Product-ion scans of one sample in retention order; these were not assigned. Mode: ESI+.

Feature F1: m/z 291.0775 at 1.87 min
Ion m/z	intensity
196.062	5
229.025	9
230.037	5
231.029	22
233.032	7
246.055	24
247.047	7
263.022	7
274.048	17
275.058	23
276.052	44
277.049	11
278.048	18
291.077	100

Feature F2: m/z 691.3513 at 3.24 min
Ion m/z	intensity
353.260	6
354.159	4
529.296	61
530.301	19
531.298	4
691.351	100

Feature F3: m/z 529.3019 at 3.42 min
Ion m/z	intensity
353.264	5
529.301	100

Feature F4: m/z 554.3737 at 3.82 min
Ion m/z	intensity
554.374	100
554.873	60

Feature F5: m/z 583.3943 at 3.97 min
Ion m/z	intensity
583.394	100
583.893	50

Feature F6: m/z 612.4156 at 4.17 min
Ion m/z	intensity
612.414	100
612.912	77

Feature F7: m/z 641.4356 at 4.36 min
Ion m/z	intensity
606.389	9
641.436	100

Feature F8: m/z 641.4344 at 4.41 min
Ion m/z	intensity
641.433	100
641.934	83

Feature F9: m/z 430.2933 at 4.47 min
Ion m/z	intensity
318.170	24
427.333	10
428.348	5
430.294	100

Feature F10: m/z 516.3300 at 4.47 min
Ion m/z	intensity
202.122	6
248.128	12
266.140	7
267.140	5
344.186	9
400.245	5
404.200	11
456.305	21
457.309	7
516.329	100

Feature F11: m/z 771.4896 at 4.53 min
Ion m/z	intensity
329.082	1
367.210	2
409.259	2
529.263	5
530.269	1
571.312	3
572.311	1
591.424	1
609.434	12
610.433	4
611.439	1
687.457	1
768.473	1
771.489	100

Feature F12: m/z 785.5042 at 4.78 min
Ion m/z	intensity
557.288	5
623.451	8
785.503	100

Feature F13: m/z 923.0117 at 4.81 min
Ion m/z	intensity
565.954	15
623.443	9
677.975	27
785.499	80
786.509	27
787.507	13
789.988	34
790.997	8
923.015	100

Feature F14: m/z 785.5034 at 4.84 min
Ion m/z	intensity
329.086	1
409.247	2
543.271	4
571.316	2
572.307	2
623.450	11
624.452	4
785.503	100

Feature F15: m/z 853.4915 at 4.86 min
Ion m/z	intensity
543.285	4
623.443	11
624.451	4
785.501	100
786.505	48
787.510	7

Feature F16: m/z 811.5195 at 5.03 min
Ion m/z	intensity
649.459	11
650.480	5
811.516	100

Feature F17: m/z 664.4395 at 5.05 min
Ion m/z	intensity
662.414	7
664.437	100

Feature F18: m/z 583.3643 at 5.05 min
Ion m/z	intensity
401.199	2
415.177	2
583.363	100

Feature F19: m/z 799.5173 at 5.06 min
Ion m/z	intensity
395.237	1
409.250	1
557.292	4
558.288	1
571.308	2
572.310	1
619.450	1
637.468	10
638.471	5
639.472	1
799.518	100

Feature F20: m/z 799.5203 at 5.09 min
Ion m/z	intensity
395.241	1
409.258	2
557.299	3
571.309	4
572.324	1
619.455	1
637.465	10
638.468	4
639.468	1
799.518	100

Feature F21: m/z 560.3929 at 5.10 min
Ion m/z	intensity
179.068	5
197.080	7
236.128	4
334.125	6
336.141	5
391.208	6
446.251	19
447.252	7
448.266	13
451.236	6
500.369	4
503.327	10
558.376	100
560.390	100

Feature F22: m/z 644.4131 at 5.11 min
Ion m/z	intensity
262.147	10
280.155	7
414.263	12
472.265	9
474.282	22
477.318	23
478.321	10
526.388	8
534.305	8
584.391	10
586.403	32
587.416	8
642.425	37
644.412	100

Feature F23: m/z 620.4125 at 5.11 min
Ion m/z	intensity
620.413	100

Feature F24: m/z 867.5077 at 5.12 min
Ion m/z	intensity
409.253	3
571.305	3
637.467	5
638.460	3
799.516	100
800.523	36
801.525	14
802.529	3
865.538	3

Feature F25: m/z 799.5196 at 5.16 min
Ion m/z	intensity
409.257	2
557.291	3
558.300	2
571.305	4
572.315	2
637.463	12
638.464	5
799.517	100

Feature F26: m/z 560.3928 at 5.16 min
Ion m/z	intensity
208.131	3
236.126	5
254.133	4
303.155	3
305.174	6
388.242	8
448.272	12
498.349	3
500.369	17
501.373	7
558.373	12
560.392	100

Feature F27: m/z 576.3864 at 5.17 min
Ion m/z	intensity
576.385	100

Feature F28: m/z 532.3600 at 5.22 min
Ion m/z	intensity
532.360	100

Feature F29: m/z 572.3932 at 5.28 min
Ion m/z	intensity
202.122	2
248.128	7
266.139	5
288.119	3
317.176	2
348.143	2
400.246	6
401.249	2
460.268	10
461.273	3
512.370	12
513.376	3
570.391	2
572.393	100

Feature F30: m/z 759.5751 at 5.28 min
Ion m/z	intensity
279.154	2
391.283	100
392.286	20
393.287	2
757.518	36
758.023	25

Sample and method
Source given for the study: Actinobacterial Strains
Mass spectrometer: Bruker micrOTOF-QIII
Preparation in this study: Bacterial strain extracts analysed by LC-MS on a Bruker micrOTOF-QIII.
Strain: CNX740
Method: Bruker micrOTOF-QIII
Material: Mud; sediment
Data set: Extracts and Metadata of 1000 Marine Actinobacterial Strains
